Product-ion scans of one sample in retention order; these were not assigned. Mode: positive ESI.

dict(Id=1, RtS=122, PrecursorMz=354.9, mz_array=np.array([194.9,233.9,334.9,232.9,268.9,306.9,294.9,314.9,269.9,202.0,331.4,282.4,265.9,273.4,315.9,330.4,234.9,238.9,300.4,346.9,326.9,258.9]), intensity_array=np.array([999,881,870,827,698,698,677,677,655,644,644,634,580,580,559,548,537,537,526,526,516,505]))

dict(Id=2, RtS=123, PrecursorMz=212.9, mz_array=np.array([212.9,143.0,134.0,133.9,213.0,125.0,201.4,199.9,164.9,180.0,191.5,192.9,126.0,173.5,196.6,169.0,190.1,149.5,156.1,124.0,164.0,171.7]), intensity_array=np.array([999,823,755,557,557,541,503,496,473,473,442,442,427,427,427,420,420,412,397,389,389,381]))

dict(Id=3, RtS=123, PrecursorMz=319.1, mz_array=np.array([319.1,181.0,224.9,271.4,289.9,252.9,272.9,223.9,272.4,269.9,302.4,194.9,261.1,278.8,225.4,175.7,213.9,267.9,297.9,281.9,239.4,282.9]), intensity_array=np.array([999,428,410,397,391,385,385,366,360,354,354,348,348,348,341,329,298,298,298,292,285,279]))

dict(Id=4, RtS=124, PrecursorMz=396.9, mz_array=np.array([354.9,380.2,321.4,290.9,377.9,252.9,280.2,326.9,353.8,212.9,350.3,273.9,325.9,351.9,320.3,347.9,361.4,356.9,155.0,251.9,264.9,330.4]), intensity_array=np.array([999,752,730,719,698,666,644,623,623,612,612,591,591,580,569,569,569,559,537,537,526,526]))

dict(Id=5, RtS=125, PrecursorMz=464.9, mz_array=np.array([446.9,336.4,439.9,428.9,441.3,411.2,389.9,397.5,444.8,299.9,374.8,427.9,413.3,434.8,284.9,329.9,392.8,316.8,359.9,409.1,457.3,333.4]), intensity_array=np.array([999,620,546,537,527,518,509,509,509,490,490,490,481,462,444,444,444,426,426,426,416,407]))

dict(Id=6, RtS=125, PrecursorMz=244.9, mz_array=np.array([200.6,241.0,199.9,213.0,239.9,194.9,227.1,198.9,235.1,193.6,198.1,212.9,201.0,221.9,184.0,117.0,235.0,185.0,203.1,225.0,231.4,164.0]), intensity_array=np.array([999,636,581,572,563,527,518,508,508,500,472,472,463,463,445,436,436,427,427,427,418,409]))

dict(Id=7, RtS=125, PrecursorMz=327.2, mz_array=np.array([245.9,268.9,261.4,281.4,272.9,285.3,270.4,272.9,313.9,215.9,252.4,260.9,292.9,282.0,308.4,184.4,213.0,234.0,301.9,221.9,308.0,111.1]), intensity_array=np.array([999,595,528,520,495,495,479,479,479,454,446,446,446,438,438,429,429,413,405,388,388,380]))

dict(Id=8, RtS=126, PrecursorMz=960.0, mz_array=np.array([960.0,177.1,749.6,895.7,911.1,703.2,960.1,732.7,960.1,840.6,872.7,866.7,893.0,905.1,771.3,564.8,678.7,827.2,868.0,953.1,518.4,269.5]), intensity_array=np.array([999,288,257,222,212,207,207,202,192,172,146,141,136,136,131,121,106,101,91,66,30,25]))

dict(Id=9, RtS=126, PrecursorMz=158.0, mz_array=np.array([143.0,107.0,134.0,117.0,125.0,100.4,116.0,107.5,145.5,134.9,138.0,98.0,143.5,117.9,135.0,142.0,135.9,139.0,126.0,114.9,120.9,95.0]), intensity_array=np.array([999,964,944,485,465,351,282,277,262,257,247,232,232,228,228,223,218,218,203,198,198,188]))

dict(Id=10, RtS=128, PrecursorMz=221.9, mz_array=np.array([181.0,199.0,191.9,134.9,183.1,199.1,184.9,162.1,202.0,182.9,207.1,179.9,209.6,172.9,181.4,189.1,170.9,156.5,173.0,198.1,170.0,171.2]), intensity_array=np.array([999,600,489,340,319,319,303,298,292,287,287,271,266,260,260,260,255,250,250,250,244,239]))

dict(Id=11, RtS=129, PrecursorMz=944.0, mz_array=np.array([944.0,565.3,873.4,663.7,578.6,368.9,779.0,877.8,701.7,857.7,853.7,556.2,834.6,671.8,944.2,944.1,809.7,508.8,732.9,916.9,707.1,252.7]), intensity_array=np.array([999,368,246,238,234,225,208,208,169,164,156,143,143,138,125,121,117,108,108,78,65,43]))

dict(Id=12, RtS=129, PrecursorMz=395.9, mz_array=np.array([354.9,377.9,330.4,395.9,367.4,232.9,321.9,312.8,166.1,282.9,319.9,317.9,329.9,224.9,290.9,322.9,333.4,285.9,346.4,329.4,359.9,295.6]), intensity_array=np.array([999,618,531,418,393,356,356,350,343,343,343,337,331,325,325,325,319,312,306,300,300,293]))

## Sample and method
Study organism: Montastraea annularis
MS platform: maXis
Study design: Microbial isolates associated with the coral Montastraea annularis were profiled by mass spectrometry for molecular networking. The runs include isolate extracts, a media blank and a solvent blank.
Method: maXis
Study: M annularis microbial community isolates
